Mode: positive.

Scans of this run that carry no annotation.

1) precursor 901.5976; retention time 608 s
[
173.1549|45,
729.3976|50,
858.0874|47,
872.6133|999,
873.1141|861,
873.6243|411,
874.1171|196,
874.6175|69,
899.6283|86,
899.9603|180,
901.5947|186
]

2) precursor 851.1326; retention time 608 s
[
87.0416|73,
101.0937|110,
115.0739|179,
115.1107|667,
117.0895|786,
118.0896|69,
157.1254|50,
173.1536|999,
174.1515|123,
175.1322|753,
176.1413|70,
192.0692|50,
203.1687|52,
231.1970|204,
233.1746|534,
291.2214|170,
349.2545|51,
350.2635|59,
407.2955|69,
466.3344|55,
523.3808|185,
546.7921|52,
661.4507|59,
794.5214|51,
812.1008|50,
847.6028|82,
847.9081|155,
848.2365|153
]

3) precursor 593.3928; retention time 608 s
[
589.4065|46,
589.7393|467,
590.0732|999,
590.4072|558,
590.7431|149,
591.0735|64,
593.3871|42
]

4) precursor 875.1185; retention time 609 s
[
872.6154|999,
873.1171|995
]

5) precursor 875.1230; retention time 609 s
[
872.6151|999,
873.1171|991,
873.6182|546
]

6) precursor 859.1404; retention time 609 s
[
81.0278|271,
101.0953|143,
115.1105|910,
116.1128|83,
117.0900|202,
173.1541|999,
175.1340|234,
185.1342|506,
214.1554|879,
215.1594|91,
231.1941|350,
233.1763|152,
243.1765|757,
272.1974|854,
272.6992|263,
289.2346|130,
301.2170|439,
301.7195|122,
311.2202|109,
330.2400|149,
359.2587|101,
369.2629|118,
371.2330|112,
387.2695|100,
388.2802|80,
429.2822|159,
487.3216|87,
601.4290|81
]

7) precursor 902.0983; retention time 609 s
[
173.1515|93,
815.0539|40,
871.9103|52,
872.6169|918,
873.1166|999,
873.6169|576,
873.6868|42,
874.1202|229,
874.6232|53,
899.6338|130,
899.9714|138,
900.1520|57,
900.2943|132,
902.1074|356
]

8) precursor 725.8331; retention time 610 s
[
99.0781|80,
173.1534|78,
289.1996|67,
309.1376|71,
313.1591|71,
429.2833|74,
495.2662|72,
552.3612|97,
589.7463|71,
631.3181|86,
663.4485|84,
667.7944|71,
679.4753|86,
684.4949|71,
685.4417|743,
685.9742|99,
686.1661|80,
686.4365|385,
687.4415|76,
692.4935|78,
701.8110|67,
706.1496|67,
722.5057|69,
722.8248|88,
723.4971|139,
723.8356|69,
724.1821|71,
725.8322|999
]

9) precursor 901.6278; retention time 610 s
[
737.4991|44,
872.6107|777,
873.1179|999,
873.6216|330,
874.1219|135,
874.6255|76,
897.9720|49,
899.6226|56,
899.9520|154,
901.6306|549
]

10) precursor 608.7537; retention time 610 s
[
115.1137|87,
179.1031|66,
182.0868|63,
197.0805|66,
199.1810|66,
206.9993|63,
214.1536|76,
222.9126|63,
231.1962|76,
232.1105|73,
259.2003|84,
267.1766|71,
289.1666|63,
341.2430|58,
373.1380|68,
443.2964|60,
495.8309|79,
540.1548|66,
553.0089|68,
563.2264|66,
589.4087|139,
589.7335|155,
590.0804|63,
590.7376|60,
605.4077|126,
605.5800|63,
606.5924|107,
608.7549|999
]

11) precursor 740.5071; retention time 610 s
[
100.0824|138,
102.0981|134,
118.9733|113,
172.9662|155,
193.1347|126,
243.1617|143,
271.1519|134,
308.2007|147,
350.9026|113,
359.0562|109,
389.2693|109,
408.2607|134,
446.9286|134,
510.0842|118,
552.0399|113,
662.5483|118,
676.1129|143,
680.4685|143,
701.4698|113,
713.0835|118,
735.5032|130,
737.2042|138,
737.4914|214,
737.5234|160,
738.0261|180,
738.1678|290,
739.0011|176,
740.5063|999
]

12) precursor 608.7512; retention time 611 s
[
99.0778|34,
115.1101|76,
134.9755|34,
214.1579|50,
243.1743|75,
308.1043|37,
313.1948|46,
330.2350|32,
400.9839|34,
436.1884|37,
444.3115|35,
471.2535|35,
484.3732|46,
503.9913|39,
546.2442|55,
566.2873|50,
589.4050|86,
589.7338|45,
590.0837|62,
604.8183|34,
606.4239|83,
606.5846|32,
608.7531|999
]

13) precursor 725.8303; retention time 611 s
[
108.0833|61,
115.1074|74,
175.1374|91,
232.0813|68,
243.1793|61,
305.1664|81,
306.1899|66,
345.1566|68,
448.8026|74,
467.3110|102,
551.2710|64,
567.8826|61,
570.8779|64,
589.7336|66,
608.0823|87,
608.9474|78,
621.4304|61,
663.4513|85,
679.4604|129,
685.4372|356,
686.4374|312,
687.4548|68,
693.4139|76,
711.4083|89,
722.2332|100,
723.6501|68,
723.8420|78,
725.8298|999
]

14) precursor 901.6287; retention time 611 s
[
87.0559|61,
108.0848|32,
232.0115|31,
309.1160|33,
371.2452|32,
706.4949|32,
756.1763|27,
758.5618|29,
815.0638|40,
820.1002|53,
847.5200|28,
872.6138|472,
873.1168|651,
873.2083|31,
873.6212|199,
874.1170|150,
874.6440|41,
875.1138|51,
893.9565|29,
898.6479|49,
899.1253|37,
899.6215|142,
899.9619|187,
901.6302|999
]

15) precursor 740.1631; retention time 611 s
[
115.9654|208,
117.0868|175,
145.1250|182,
199.0932|175,
214.1495|195,
343.0165|201,
363.7210|188,
413.4141|162,
431.0675|156,
431.7767|156,
448.3109|221,
459.2681|169,
471.0214|227,
488.3336|312,
519.3126|162,
537.0665|156,
548.3610|169,
590.7557|182,
652.9571|169,
708.3209|266,
717.0095|234,
737.3354|227,
737.4346|188,
737.5045|396,
737.5483|188,
738.4168|214,
738.5263|512,
740.1631|999
]

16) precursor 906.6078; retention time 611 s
[
246.7488|61,
356.9904|67,
370.2658|56,
504.3495|52,
557.2739|48,
770.2229|72,
803.8851|56,
819.5908|70,
851.9037|48,
871.0629|50,
872.6125|685,
872.9186|55,
873.1180|974,
873.2022|53,
873.5092|48,
873.6202|985,
873.7707|72,
874.1168|445,
874.6243|172,
875.1401|95,
884.1024|100,
902.1395|715,
902.6336|999,
903.1384|414,
903.2416|53,
903.6022|114,
903.6340|130,
904.0995|144
]

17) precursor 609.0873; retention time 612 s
[
81.0306|31,
117.0880|31,
139.0740|29,
233.1809|35,
255.1185|36,
257.0424|34,
260.1448|32,
301.0824|32,
355.8782|31,
368.3210|26,
389.2766|37,
416.1583|27,
438.7511|28,
439.2376|30,
563.0889|26,
588.5152|38,
589.4042|87,
589.7372|78,
590.4041|43,
605.4312|46,
606.4398|61,
606.5839|49,
607.4428|97,
609.0831|999
]

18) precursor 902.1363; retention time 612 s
[
211.1247|23,
403.2526|23,
726.7701|23,
820.1057|23,
848.3295|25,
872.6160|559,
873.1158|396,
873.6226|224,
874.1216|86,
874.6365|33,
893.2274|24,
899.1682|33,
899.6384|70,
899.9693|120,
900.1635|65,
900.2942|83,
900.6216|183,
902.1404|999
]

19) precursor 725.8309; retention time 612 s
[
131.0717|46,
135.0727|39,
219.0328|40,
254.1136|51,
254.1356|49,
284.1764|53,
363.9122|60,
377.2566|53,
402.9470|43,
457.3297|47,
467.3117|61,
583.8754|47,
584.8890|41,
590.3758|43,
608.7535|39,
615.5075|41,
621.4209|39,
634.4070|40,
680.9635|54,
685.4319|281,
686.4390|100,
706.1400|40,
721.9740|41,
723.4702|43,
723.8392|97,
724.1779|90,
725.8315|999
]

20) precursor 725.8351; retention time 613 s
[
99.0796|40,
206.1366|34,
305.8763|30,
347.2655|26,
380.7462|25,
496.8346|46,
515.3508|26,
540.9868|28,
559.3110|26,
665.4659|31,
665.9856|25,
666.4470|25,
681.4780|36,
685.4365|150,
686.4425|187,
687.4484|45,
688.0094|28,
707.1791|30,
722.5018|38,
723.3898|49,
723.5048|39,
723.8356|33,
724.0163|34,
724.1639|44,
725.8304|999
]

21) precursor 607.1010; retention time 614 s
[
99.0821|421,
131.0367|605,
173.1522|750,
214.1601|421,
231.1962|394,
243.1801|946,
244.1796|486,
266.8503|473,
293.1808|434,
305.8835|447,
309.3249|631,
330.2213|421,
378.2330|394,
384.2940|434,
486.3287|894,
514.4598|486,
533.3317|486,
544.8193|394,
589.7344|500,
603.7769|460,
604.9070|486,
605.4221|999
]

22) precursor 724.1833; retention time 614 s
[
102.0993|173,
108.0858|204,
215.1438|197,
247.8459|271,
273.1880|191,
307.1512|247,
333.1962|197,
343.1913|222,
363.9216|265,
389.2463|413,
390.3086|327,
467.8226|296,
525.8584|259,
612.9095|222,
663.4680|173,
679.4597|173,
685.4329|999,
686.4496|234,
691.5030|197,
719.8423|296,
721.0185|234,
721.5264|647,
722.5621|253
]

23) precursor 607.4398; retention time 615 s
[
115.1108|599,
173.1522|500,
214.1558|300,
217.1143|266,
231.1944|425,
243.1853|458,
247.8350|258,
301.7253|266,
371.2401|291,
447.2922|325,
487.3630|350,
560.1586|250,
574.9254|466,
578.1403|283,
584.7335|300,
603.8963|350,
604.1315|291,
604.5328|241,
605.3862|258,
607.4383|999
]

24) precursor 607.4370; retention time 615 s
[
115.1122|594,
173.1569|422,
185.1363|594,
214.1557|622,
243.1750|999,
260.1455|211,
266.8449|400,
272.2008|674,
285.8659|268,
330.2346|211,
512.3124|211,
575.3027|211,
605.2320|251,
605.2717|263,
605.4365|559
]

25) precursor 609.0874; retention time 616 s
[
81.0295|9,
115.1103|9,
173.1561|20,
185.1319|6,
214.1567|11,
231.1973|10,
243.1782|10,
272.1962|11,
305.2153|6,
324.8939|6,
563.3737|5,
602.4277|6,
603.9094|6,
605.4334|6,
606.5889|7,
607.4452|13,
609.0871|999
]

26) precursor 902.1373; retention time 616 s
[
173.1526|7,
243.1772|7,
301.2191|9,
330.2461|7,
369.2635|6,
820.0958|6,
834.0535|7,
872.6038|8,
873.1219|11,
873.6127|11,
899.1602|51,
899.6538|50,
899.9544|16,
900.1573|33,
900.3024|13,
900.6358|32,
902.1370|999
]

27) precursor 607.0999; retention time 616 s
[
81.0272|321,
115.1113|244,
173.1513|532,
185.1346|309,
191.0210|253,
214.1555|999,
231.1960|257,
243.1748|244,
247.1659|291,
272.1930|214,
343.9063|180,
379.7659|214,
561.3400|232,
601.4274|189
]

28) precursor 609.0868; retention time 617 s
[
81.0290|12,
115.1135|8,
173.1451|8,
185.1304|10,
214.1556|15,
231.1906|5,
243.1739|15,
272.1961|8,
285.8617|5,
286.2006|10,
301.2173|8,
305.2118|6,
607.1005|7,
607.4318|6,
609.0871|999
]

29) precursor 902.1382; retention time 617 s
[
173.1547|11,
243.1739|7,
873.1328|7,
899.1651|41,
899.6497|32,
899.9487|15,
900.0340|5,
900.1641|19,
900.2847|11,
900.6282|15,
902.1389|999
]

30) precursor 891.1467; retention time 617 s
[
81.0290|180,
101.0950|207,
115.1091|671,
116.1147|248,
117.0891|296,
173.1533|878,
174.1653|194,
185.1338|374,
214.1534|999,
231.1988|310,
233.1746|226,
243.1739|811,
272.1961|646,
273.1994|143,
289.2409|140,
301.2113|288,
301.7141|100,
311.2197|162,
313.1984|154,
330.2364|302,
330.7357|129,
331.2413|205,
371.2346|202,
427.3044|97,
589.0572|113,
835.5794|132,
853.5897|105,
888.0966|102
]

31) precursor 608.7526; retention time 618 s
[
81.0300|13,
115.1082|7,
117.0873|10,
173.1549|10,
185.1346|9,
214.1544|12,
231.1927|8,
243.1750|8,
272.1978|13,
608.7528|999
]

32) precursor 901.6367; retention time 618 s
[
173.1487|5,
899.1552|36,
899.6563|51,
899.9523|14,
901.6357|999
]

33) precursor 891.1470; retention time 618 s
[
81.0290|170,
101.0952|187,
115.1103|541,
117.0876|131,
173.1528|984,
174.1590|111,
175.1332|114,
185.1339|397,
214.1553|789,
231.1960|347,
233.1721|281,
243.1763|966,
272.1978|999,
272.6987|417,
290.2382|109,
301.2188|362,
301.7232|154,
302.2191|109,
330.2342|293,
331.2369|129,
359.2657|177,
387.2677|114,
429.2770|111,
561.3923|126,
601.4307|131,
617.4280|106,
719.4828|129,
887.1340|106
]

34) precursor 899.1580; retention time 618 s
[
115.1083|147,
173.1524|250,
197.1137|123,
211.1183|101,
243.1766|227,
313.2131|97,
621.4164|99,
873.1219|88,
895.5171|149,
896.6884|97,
897.5774|104,
899.1550|999
]

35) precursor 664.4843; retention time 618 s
[
83.0817|38,
109.0694|33,
176.9745|33,
198.0870|43,
204.0595|31,
215.1632|85,
229.0699|32,
237.1501|47,
243.1808|61,
243.9654|42,
263.1624|43,
312.9984|38,
322.2940|39,
361.1850|36,
374.2316|36,
419.2379|38,
487.3090|45,
515.3525|32,
545.3559|42,
551.3388|60,
577.2998|45,
608.7662|71,
661.4664|49,
661.7785|46,
661.9874|60,
662.4683|88,
662.5243|72,
664.4796|999
]

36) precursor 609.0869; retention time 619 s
[
81.0303|7,
115.1094|7,
173.1537|7,
185.1333|6,
214.1554|15,
243.1756|9,
247.1757|8,
272.1971|8,
609.0870|999
]

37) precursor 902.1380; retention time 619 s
[
173.1558|8,
899.1613|30,
899.6628|32,
899.9588|9,
900.1639|21,
902.1382|999
]

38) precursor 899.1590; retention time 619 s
[
81.0282|86,
115.0759|56,
115.1102|165,
173.1522|125,
213.1013|55,
231.1983|105,
243.1797|55,
272.1957|90,
504.3262|58,
738.8604|52,
777.5361|67,
891.1353|52,
894.6528|52,
897.1855|54,
899.1566|999
]

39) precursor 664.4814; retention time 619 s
[
95.0814|45,
141.0896|43,
177.0060|43,
189.0109|43,
243.1754|58,
258.9827|41,
259.8505|50,
272.9963|43,
301.2210|39,
311.3341|48,
327.0770|71,
364.2830|48,
369.2560|52,
409.2913|41,
508.1992|48,
515.3451|45,
582.9068|39,
608.7545|249,
609.0953|80,
640.4667|58,
647.7108|43,
657.2936|45,
661.0105|41,
661.4285|104,
662.0076|54,
662.4522|115,
662.4988|76,
664.4813|999
]

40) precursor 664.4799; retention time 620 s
[
83.0833|36,
90.9751|36,
115.1089|39,
123.0450|46,
132.9763|39,
172.0696|43,
187.0156|40,
217.1092|43,
253.1928|46,
301.7306|37,
403.3274|39,
440.1838|39,
447.3142|57,
515.3567|50,
552.3348|39,
594.0089|51,
596.4211|53,
608.7514|186,
609.0826|198,
609.4181|118,
609.7426|42,
648.1017|39,
661.1476|44,
661.4031|46,
661.4725|74,
661.5318|68,
662.4557|46,
664.4822|999
]

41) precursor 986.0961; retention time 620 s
[
901.6354|999,
902.1378|939,
902.6393|625,
903.1419|201,
903.6342|51,
982.0714|41
]

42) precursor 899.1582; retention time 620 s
[
115.1114|51,
173.1506|75,
174.1571|34,
214.1570|71,
231.1958|35,
272.2008|51,
301.2188|66,
371.2456|53,
429.2937|40,
815.5653|36,
891.1425|33,
896.6739|54,
897.1760|40,
899.1589|999
]

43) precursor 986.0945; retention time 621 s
[
901.6355|999,
902.1372|869,
902.6414|514,
903.1427|272
]

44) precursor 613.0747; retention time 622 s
[
608.7590|43,
609.0845|192,
609.4238|999,
609.7566|922,
610.0901|617,
610.4228|177,
610.7599|63,
613.0762|52
]

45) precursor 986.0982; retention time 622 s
[
901.6392|999,
902.1365|975,
902.6406|569,
903.1418|199,
903.6426|76,
904.1365|66
]

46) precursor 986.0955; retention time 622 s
[
901.6353|976,
902.1374|999,
902.6392|639,
903.1407|326,
903.6439|102
]

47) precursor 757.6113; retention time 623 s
[
98.0650|38,
191.1032|25,
198.0822|26,
205.0761|27,
217.0966|29,
270.1725|30,
291.1807|32,
331.2084|35,
345.2205|27,
403.1990|37,
449.3298|44,
465.5119|31,
608.7532|88,
609.0815|32,
638.4073|27,
638.9059|39,
639.4252|41,
698.2581|26,
714.5111|73,
714.7272|37,
726.1587|26,
728.0425|44,
750.0156|45,
754.9969|48,
755.1962|26,
755.5397|47,
756.0470|74,
757.6188|999
]

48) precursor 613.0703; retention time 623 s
[
608.7512|45,
609.0861|128,
609.4214|783,
609.7548|999,
610.0890|432,
610.4239|142,
613.0758|42
]

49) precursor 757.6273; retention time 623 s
[
90.9764|33,
167.0678|30,
232.1113|39,
258.1456|30,
293.2170|31,
324.2334|28,
382.3311|36,
407.2763|39,
573.9044|54,
638.4393|28,
652.4915|34,
677.1103|28,
714.5026|94,
731.0172|27,
744.0250|33,
750.4980|28,
752.5500|35,
754.0441|28,
754.7418|33,
754.8467|51,
755.3302|28,
755.4988|26,
755.8592|29,
756.0563|34,
757.6201|999
]

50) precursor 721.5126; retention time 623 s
[
115.1090|158,
157.1013|176,
186.1235|71,
214.1602|82,
248.1643|91,
267.1786|73,
286.8568|94,
305.8805|80,
313.2047|82,
325.2116|112,
351.2221|75,
403.2875|91,
467.3001|75,
497.3344|123,
505.3289|78,
524.3570|91,
525.2712|73,
553.3547|71,
612.4089|82,
621.4231|107,
654.4490|128,
654.9251|91,
679.4433|87,
716.8521|107,
717.4769|71,
719.4834|149,
719.6044|94,
721.5223|999
]

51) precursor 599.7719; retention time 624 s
[
81.0291|607,
115.1106|696,
117.0893|218,
157.1199|126,
173.1534|307,
174.1576|149,
185.1335|699,
186.1259|130,
214.1528|655,
231.1922|205,
243.1778|999,
247.1685|420,
272.1978|847,
272.6958|180,
289.2315|130,
301.2156|401,
330.2383|322,
330.7444|180,
351.2372|142,
359.2578|130,
387.2723|142,
389.2611|145,
408.2679|253,
429.2842|168,
437.7990|164,
466.3239|136,
553.3768|130,
597.2829|133
]
